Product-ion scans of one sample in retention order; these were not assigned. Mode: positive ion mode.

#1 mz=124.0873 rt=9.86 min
120.991 = 2, 124.088 = 100

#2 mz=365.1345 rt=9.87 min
196.869 = 11, 201.908 = 2, 205.098 = 8, 226.099 = 12, 295.201 = 5, 363.159 = 9
363.212 = 17, 365.135 = 100

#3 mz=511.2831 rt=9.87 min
142.938 = 100, 144.936 = 19, 160.950 = 24, 162.949 = 24, 175.013 = 19, 248.007 = 16
267.165 = 27, 283.175 = 19, 284.302 = 20, 343.133 = 19, 455.195 = 19, 469.544 = 21
508.552 = 27, 509.528 = 33

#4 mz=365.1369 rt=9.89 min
80.949 = 16, 82.947 = 20, 101.076 = 20, 175.134 = 10, 196.032 = 18, 196.866 = 15
201.054 = 13, 226.929 = 15, 243.098 = 16, 297.127 = 13, 347.255 = 15, 363.153 = 9
363.297 = 18, 365.135 = 100

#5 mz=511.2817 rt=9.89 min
101.060 = 22, 133.086 = 17, 142.851 = 19, 142.939 = 100, 218.905 = 18, 255.171 = 16
261.097 = 18, 294.903 = 18, 342.115 = 27, 378.829 = 19, 474.281 = 17, 509.279 = 16
509.459 = 18, 511.283 = 58

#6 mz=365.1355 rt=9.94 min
108.023 = 16, 158.964 = 14, 164.046 = 22, 173.152 = 28, 179.109 = 14, 184.891 = 18
206.916 = 11, 208.912 = 17, 239.085 = 12, 249.144 = 14, 284.991 = 17, 331.158 = 13
363.224 = 20, 365.133 = 100

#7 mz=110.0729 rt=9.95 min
109.075 = 23, 110.073 = 100, 110.115 = 20

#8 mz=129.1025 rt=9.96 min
87.091 = 34, 89.077 = 18, 129.100 = 100

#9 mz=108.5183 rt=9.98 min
88.004 = 45, 89.006 = 55, 90.946 = 44, 96.931 = 34, 97.007 = 42, 97.931 = 30
98.014 = 100, 98.067 = 28, 99.012 = 35, 99.950 = 38, 100.016 = 48, 100.978 = 63
101.008 = 44, 106.024 = 54

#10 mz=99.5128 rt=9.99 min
76.933 = 53, 79.001 = 55, 79.018 = 69, 79.997 = 38, 86.944 = 46, 87.000 = 50
88.005 = 57, 88.026 = 68, 89.003 = 100, 90.005 = 46, 91.030 = 39, 92.952 = 38
97.009 = 51, 98.007 = 78

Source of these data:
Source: Homo sapiens
MS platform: maXis
Preparation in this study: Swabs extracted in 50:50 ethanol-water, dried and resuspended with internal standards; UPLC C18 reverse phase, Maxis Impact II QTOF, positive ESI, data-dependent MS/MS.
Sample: clinical group: healthy; method: reverse phase C18, positive ESI, Maxis Impact II; material: skin swab, armpit; time: Week 10
Study: Lululemon clothes study
